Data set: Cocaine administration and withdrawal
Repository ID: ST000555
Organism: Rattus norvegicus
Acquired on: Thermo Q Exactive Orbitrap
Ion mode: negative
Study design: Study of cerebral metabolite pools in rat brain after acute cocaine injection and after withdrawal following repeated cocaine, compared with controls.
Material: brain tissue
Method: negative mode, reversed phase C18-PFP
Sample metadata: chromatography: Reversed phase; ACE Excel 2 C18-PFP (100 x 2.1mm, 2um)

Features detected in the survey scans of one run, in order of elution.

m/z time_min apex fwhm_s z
339.4 5.20 1.5e5 8 1
397.2 5.20 8.2e4 5 -
925.7 5.21 7.4e4 4 1
843.2 5.22 2.0e5 13 1
265.2 5.22 8.0e4 2 -
261.2 5.22 5.3e4 2 1
396.6 5.22 4.3e4 4 -
225.2 5.22 5.0e6 2 1
399.9 5.22 1.8e5 5 -
580.9 5.22 8.1e4 2 1
286.2 5.22 8.0e4 2 1
357.0 5.22 7.4e4 2 1
372.8 5.22 4.1e4 3 -
297.2 5.23 6.2e5 2 1
356.0 5.23 1.7e5 5 -
273.1 5.23 8.2e4 1 -
501.3 5.23 8.0e4 3 1
249.2 5.24 1.2e7 2 1
604.9 5.24 2.1e5 2 1
499.0 5.24 2.1e5 2 -
397.9 5.24 1.5e5 4 -
498.3 5.24 1.1e5 3 -
462.5 5.24 1.1e5 2 1
237.2 5.24 7.1e4 3 1
474.5 5.24 5.2e4 3 -
441.4 5.24 4.4e4 2 -
213.2 5.24 1.2e7 2 1
426.6 5.24 2.0e5 3 -
591.3 5.24 5.6e4 2 1
970.4 5.24 4.3e4 2 1
604.4 5.24 3.9e4 3 -
952.0 5.24 3.9e4 2 -
281.3 5.25 2.8e6 5 1
299.3 5.25 1.0e6 2 1
354.2 5.25 1.9e5 4 -
427.0 5.25 1.3e5 3 -
855.4 5.25 8.0e4 7 -
398.8 5.26 9.6e5 5 -
354.9 5.26 8.1e5 6 -
384.9 5.26 5.8e4 2 -
233.2 5.26 4.0e4 2 1
856.1 5.26 2.6e5 10 -
401.0 5.26 4.4e4 4 -
275.2 5.27 2.6e6 2 1
263.3 5.27 5.5e4 2 1
311.2 5.28 5.4e5 2 1
842.2 5.28 4.4e5 11 -
607.1 5.28 3.9e4 2 1
251.2 5.28 3.1e6 2 1
239.2 5.28 8.5e5 2 1
857.1 5.28 1.3e5 9 1
542.3 5.28 4.4e4 2 1
617.3 5.29 4.9e5 2 1
518.3 5.29 5.9e4 2 1
254.4 5.30 1.9e6 1 -
593.3 5.30 4.9e5 1 1
470.2 5.30 5.2e4 2 1
901.9 5.30 7.1e4 8 1
227.2 5.31 8.8e6 1 1
494.3 5.31 1.0e5 1 1
301.2 5.31 2.0e7 2 1
602.7 5.31 6.5e5 1 1
569.3 5.31 3.2e5 1 1
504.3 5.31 1.3e5 2 1
660.4 5.31 5.9e4 2 1
952.1 5.31 5.6e4 3 -
577.2 5.31 4.6e4 3 -
859.0 5.31 4.4e4 1 -
346.3 5.31 3.9e4 4 -
277.2 5.32 1.4e7 1 1
578.9 5.32 3.7e5 1 -
554.9 5.32 3.2e5 2 1
633.0 5.32 7.6e4 2 -
265.3 5.33 2.1e5 2 1
325.3 5.33 4.7e5 2 1
365.4 5.33 2.0e5 3 1
510.0 5.33 1.2e5 2 1
529.8 5.33 8.9e4 3 -
767.6 5.33 3.9e4 4 1
253.2 5.34 6.9e7 2 1
506.9 5.34 7.4e6 2 1
506.0 5.34 8.4e5 2 -
298.9 5.34 1.9e5 1 -
529.3 5.34 7.2e4 3 -
619.3 5.35 6.2e5 2 1
495.0 5.35 2.8e5 2 -
494.2 5.35 9.8e4 2 -
285.5 5.35 4.8e4 2 -
271.3 5.35 4.7e4 2 -
532.9 5.35 4.4e4 4 -
241.3 5.35 3.0e6 2 1
595.3 5.35 1.4e6 2 1
235.3 5.35 4.6e4 1 -
855.8 5.36 1.7e5 2 -
857.8 5.36 4.0e4 4 -
315.2 5.37 4.6e4 2 -
902.9 5.37 4.1e4 2 -
327.2 5.37 2.5e6 2 1
582.9 5.37 1.0e6 2 -
481.3 5.37 8.3e5 2 1
631.8 5.37 1.4e5 2 -
532.5 5.37 1.2e5 3 -
784.5 5.37 7.2e4 1 1
297.3 5.37 3.8e4 3 -
279.3 5.38 4.6e7 2 1
303.3 5.38 2.1e7 2 1
558.9 5.38 3.4e6 2 1
606.9 5.38 7.0e5 2 1
583.9 5.38 6.5e5 2 -
631.0 5.38 1.3e5 2 -
556.9 5.38 1.0e5 2 -
635.0 5.38 4.5e4 3 -
835.1 5.38 4.0e4 4 -
339.2 5.39 2.1e5 3 1
638.4 5.39 9.8e4 1 1
611.4 5.39 4.0e4 1 -
570.8 5.39 4.0e4 2 -
291.3 5.39 1.2e5 2 1
858.2 5.39 4.8e4 2 -
267.3 5.40 4.0e6 2 1
329.2 5.40 1.0e7 2 1
661.0 5.40 6.0e4 2 -
671.5 5.40 5.3e4 3 -
902.5 5.40 4.6e4 3 -
597.9 5.40 4.0e4 3 -
351.3 5.41 2.1e5 2 -
221.2 5.41 1.1e5 2 -
608.9 5.41 8.9e4 2 1
381.2 5.41 5.6e4 3 -
286.5 5.42 1.1e5 2 -
535.2 5.42 6.2e4 2 -
285.5 5.42 4.4e4 2 -
793.4 5.42 4.0e4 5 -
305.3 5.42 5.5e6 2 1
560.9 5.42 6.1e5 2 -
522.2 5.42 3.1e5 2 1
447.5 5.42 4.8e4 2 -
534.3 5.42 4.2e4 4 -
255.3 5.43 7.9e7 2 1
510.9 5.43 1.3e7 2 1
560.7 5.43 7.4e5 4 -
300.9 5.43 2.8e5 2 1
587.1 5.43 8.7e4 4 -
352.4 5.43 7.6e4 5 -
368.1 5.43 6.7e4 2 -
606.4 5.43 6.5e4 3 1
602.2 5.43 5.9e4 3 -
662.1 5.43 5.3e4 2 -
289.0 5.43 5.3e4 2 -
930.5 5.43 4.1e4 4 -
509.9 5.44 1.9e6 2 -
560.1 5.44 2.0e5 2 -
367.6 5.44 1.2e5 2 -
597.3 5.44 8.2e4 2 -
369.0 5.44 4.1e4 3 -
293.3 5.44 1.2e5 2 1
473.3 5.45 2.1e6 2 1
536.9 5.45 6.9e5 2 1
267.3 5.46 3.2e5 1 -
536.2 5.46 2.0e5 2 -
498.4 5.46 1.7e5 1 1
627.0 5.46 7.1e4 2 1
281.3 5.46 8.6e7 2 1
327.6 5.46 1.0e5 2 -
379.1 5.46 9.0e4 2 -
328.3 5.46 6.7e4 2 -
365.1 5.46 6.2e4 2 -
587.7 5.46 4.9e4 1 -
585.6 5.46 4.6e4 2 -
562.9 5.47 1.3e7 2 1
561.8 5.47 8.5e5 3 -
326.9 5.47 3.4e5 2 -
393.9 5.47 6.1e4 2 -
246.3 5.47 5.1e4 2 -
728.2 5.47 4.1e4 2 -
716.5 5.47 3.9e4 3 -
550.9 5.48 2.9e5 2 1
613.1 5.48 1.4e5 2 -
640.3 5.48 1.2e5 2 1
821.2 5.48 8.9e4 8 -
549.7 5.48 5.2e4 2 -
761.5 5.48 4.1e4 3 -
331.3 5.48 2.5e6 2 1
427.0 5.48 3.8e4 2 -
269.3 5.49 3.9e6 4 1
248.2 5.49 2.1e5 2 1
346.4 5.49 1.1e5 42 -
842.2 5.49 6.3e4 2 1
302.5 5.50 8.0e4 1 -
383.5 5.50 4.9e4 2 -
505.5 5.50 4.1e4 2 -
903.4 5.50 3.9e4 4 -
833.1 5.51 9.7e5 15 -
819.2 5.51 8.3e5 21 -
205.2 5.51 8.2e5 2 1
450.3 5.51 1.4e5 2 1
319.4 5.51 6.7e4 2 1
307.3 5.52 8.7e5 2 1
674.7 5.52 8.3e4 36 -
476.3 5.52 5.6e4 2 -
